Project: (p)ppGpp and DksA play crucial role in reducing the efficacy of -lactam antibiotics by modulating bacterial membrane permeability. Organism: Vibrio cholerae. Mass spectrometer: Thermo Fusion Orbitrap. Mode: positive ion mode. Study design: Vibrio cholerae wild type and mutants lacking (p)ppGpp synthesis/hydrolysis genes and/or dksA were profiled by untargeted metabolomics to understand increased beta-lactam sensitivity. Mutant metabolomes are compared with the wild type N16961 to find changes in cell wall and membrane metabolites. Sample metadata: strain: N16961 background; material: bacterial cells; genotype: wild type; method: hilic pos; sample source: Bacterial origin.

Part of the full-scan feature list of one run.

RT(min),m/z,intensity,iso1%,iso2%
2.35,363.710,1.9e4,-,-
2.35,542.514,1.8e4,-,-
2.35,522.597,1.8e4,40,-
2.35,378.675,1.8e4,-,-
2.35,560.485,1.7e4,-,-
2.35,248.781,1.6e4,-,-
2.35,466.585,1.5e4,-,-
2.35,361.712,1.5e4,-,-
2.35,546.509,1.5e4,-,-
2.35,421.317,1.5e4,-,-
2.35,452.608,1.5e4,-,-
2.35,437.642,1.4e4,-,-
2.35,482.558,1.4e4,-,-
2.35,347.736,1.4e4,-,-
2.35,365.707,1.2e4,-,-
2.35,304.743,1.2e4,-,-
2.35,297.217,1.2e4,-,-
2.35,266.753,1.2e4,-,-
2.35,505.184,1.1e4,-,-
2.35,345.738,1.1e4,-,-
2.35,380.673,1.0e4,-,-
2.35,271.806,9.9e3,-,-
2.35,247.165,9.6e3,-,-
2.35,238.071,9.5e3,-,-
2.35,376.678,9.5e3,-,-
2.35,337.314,8.5e3,-,-
2.35,123.092,8.2e3,-,-
2.35,662.476,8.0e3,-,-
2.35,215.845,7.6e3,-,-
2.35,136.076,7.0e3,-,-
2.35,218.154,6.6e3,-,-
2.38,218.175,5.4e4,-,-
2.38,261.037,1.4e4,-,-
2.38,610.184,1.4e4,-,-
2.38,195.113,1.3e4,-,-
2.38,258.109,1.2e4,-,-
2.38,172.851,9.8e3,-,-
2.38,448.254,8.6e3,-,-
2.38,138.055,8.0e3,-,-
2.38,354.226,6.7e3,-,-
2.41,346.347,4.6e4,-,-
2.41,395.400,3.1e4,-,-
2.41,137.059,2.0e4,-,-
2.41,253.113,1.2e4,-,-
2.44,332.408,2.4e4,-,-
2.44,75.100,1.6e4,-,-
2.44,456.731,1.4e4,-,-
2.44,454.734,1.2e4,-,-
2.44,323.298,7.1e3,-,-
2.47,484.868,4.0e4,-,-
2.47,382.799,2.1e4,-,-
2.47,248.222,2.0e4,-,-
2.47,560.036,1.7e4,-,-
2.47,364.828,1.7e4,-,-
2.47,366.825,1.4e4,-,-
2.47,310.864,1.2e4,-,-
2.47,255.243,7.9e3,-,-
2.47,226.180,7.2e3,-,-
2.47,499.338,6.7e3,-,-
2.49,558.038,9.5e4,-,-
2.49,604.908,7.6e4,-,-
2.49,500.842,7.3e4,-,-
2.49,814.855,7.0e4,-,-
2.49,308.866,6.2e4,-,-
2.49,290.895,5.6e4,-,-
2.49,798.881,4.3e4,-,-
2.49,542.065,3.9e4,-,-
2.49,622.880,3.6e4,-,-
2.49,502.839,3.6e4,-,-
2.49,574.775,2.4e4,-,-
2.49,216.962,2.1e4,-,-
2.49,384.163,1.9e4,-,-
2.49,486.865,1.8e4,-,-
2.49,595.994,1.7e4,-,-
2.49,333.888,1.4e4,-,-
2.49,146.081,1.1e4,-,-
2.49,357.116,1.1e4,-,-
2.49,144.982,7.0e3,-,-
2.52,170.092,6.6e4,-,-
2.52,222.977,4.3e4,-,-
2.52,327.107,3.4e4,-,-
2.52,292.892,2.0e4,-,-
2.52,188.092,1.8e4,-,-
2.52,199.001,1.3e4,-,-
2.52,342.105,1.3e4,-,-
2.52,651.212,1.2e4,-,-
2.52,184.144,1.1e4,-,-
2.55,195.099,9.4e4,10,-
2.55,140.002,5.6e4,-,-
2.55,253.095,3.0e4,-,-
2.55,380.801,3.0e4,-,-
2.55,165.051,2.3e4,-,-
2.55,296.910,2.0e4,-,-
2.55,325.102,1.9e4,-,-
2.55,273.192,1.3e4,-,-
2.55,705.904,1.1e4,-,-
2.55,234.134,1.1e4,-,-
2.55,125.071,1.1e4,-,-
2.55,139.070,1.0e4,-,-
2.55,280.936,1.0e4,-,-
2.55,200.023,7.1e3,-,-
2.58,304.236,8.8e4,20,-
2.58,304.368,7.2e4,24,-
2.58,175.999,6.2e4,-,-
2.58,331.125,6.2e4,-,-
2.58,166.951,5.3e4,-,-
2.58,137.027,1.9e4,-,-
2.58,358.963,1.5e4,-,-
2.58,197.129,1.3e4,-,-
2.58,110.035,1.3e4,-,-
2.58,91.054,1.0e4,-,-
2.58,617.196,1.0e4,-,-
2.58,104.992,9.9e3,-,-
2.58,174.973,9.1e3,-,-
2.58,129.102,7.9e3,-,-
2.58,118.065,7.3e3,-,-
2.61,212.237,5.7e4,21,-
2.61,196.984,4.1e4,-,-
2.61,402.021,3.0e4,-,-
2.61,91.055,2.8e4,-,-
2.61,667.614,2.1e4,-,-
2.61,158.013,1.6e4,-,-
2.61,137.473,1.6e4,-,-
2.61,689.168,1.6e4,-,-
2.61,488.551,1.5e4,-,-
2.61,76.200,1.5e4,-,-
2.61,338.261,1.4e4,-,-
2.61,322.867,1.4e4,-,-
2.61,108.081,1.2e4,-,-
2.61,137.060,1.2e4,-,-
2.61,300.202,1.0e4,-,-
2.61,340.991,1.0e4,-,-
2.61,314.217,1.0e4,-,-
2.61,408.902,8.3e3,-,-
2.64,304.233,7.2e4,24,-
2.64,304.365,6.1e4,29,-
2.64,272.186,5.2e4,-,-
2.64,475.954,4.2e4,-,-
2.64,295.066,3.3e4,-,-
2.64,304.243,2.2e4,-,-
2.64,184.064,2.2e4,-,-
2.64,332.218,2.2e4,-,-
2.64,398.797,1.8e4,-,-
2.64,589.858,1.8e4,-,-
2.64,513.928,1.4e4,-,-
2.64,465.017,1.3e4,-,-
2.64,365.063,1.2e4,-,-
2.64,177.006,1.2e4,-,-
2.64,359.984,8.1e3,-,-
2.64,759.222,7.6e3,-,-
2.64,480.281,7.4e3,-,-
2.64,298.347,7.2e3,-,-
2.64,530.688,6.9e3,-,-
2.67,314.342,5.5e4,21,-
2.67,422.024,3.2e4,-,-
2.67,356.965,2.3e4,-,-
2.67,382.823,2.2e4,-,-
2.67,585.863,1.8e4,-,-
2.67,571.886,1.7e4,-,-
2.67,472.577,1.6e4,-,-
2.67,270.111,1.5e4,-,-
2.67,119.035,1.4e4,-,-
2.67,139.053,1.4e4,-,-
2.67,466.585,1.3e4,-,-
2.67,432.895,1.3e4,-,-
2.67,661.793,1.3e4,-,-
2.67,380.826,1.1e4,-,-
2.67,459.980,1.0e4,-,-
2.67,647.970,1.0e4,-,-
2.70,404.143,9.4e4,15,-
2.70,437.998,8.0e4,11,42
2.70,244.264,6.0e4,-,-
2.70,348.092,5.8e4,-,-
2.70,83.061,5.0e4,-,-
2.70,290.284,4.1e4,-,-
2.70,114.066,2.9e4,-,-
2.70,468.582,2.7e4,-,-
2.70,500.104,2.0e4,-,-
2.70,511.931,1.6e4,-,-
2.70,502.973,1.6e4,-,-
2.70,430.898,1.3e4,-,-
2.70,424.021,1.2e4,-,-
2.70,645.819,1.0e4,-,-
2.70,156.984,7.6e3,-,-
2.73,217.155,3.3e4,-,-
2.73,587.861,2.2e4,-,-
2.73,311.146,1.2e4,-,-
2.73,569.889,1.1e4,-,-
2.73,412.321,1.0e4,-,-
2.73,497.954,8.2e3,-,-
2.73,243.288,6.6e3,-,-
2.73,139.075,6.5e3,-,-
2.73,306.264,6.2e3,-,-
2.76,269.101,7.7e4,-,-
2.76,288.192,4.8e4,-,-
2.76,164.057,2.2e4,-,-
2.76,346.311,2.1e4,-,-
2.76,477.951,1.7e4,-,-
2.76,593.207,1.3e4,-,-
2.76,495.957,1.2e4,-,-
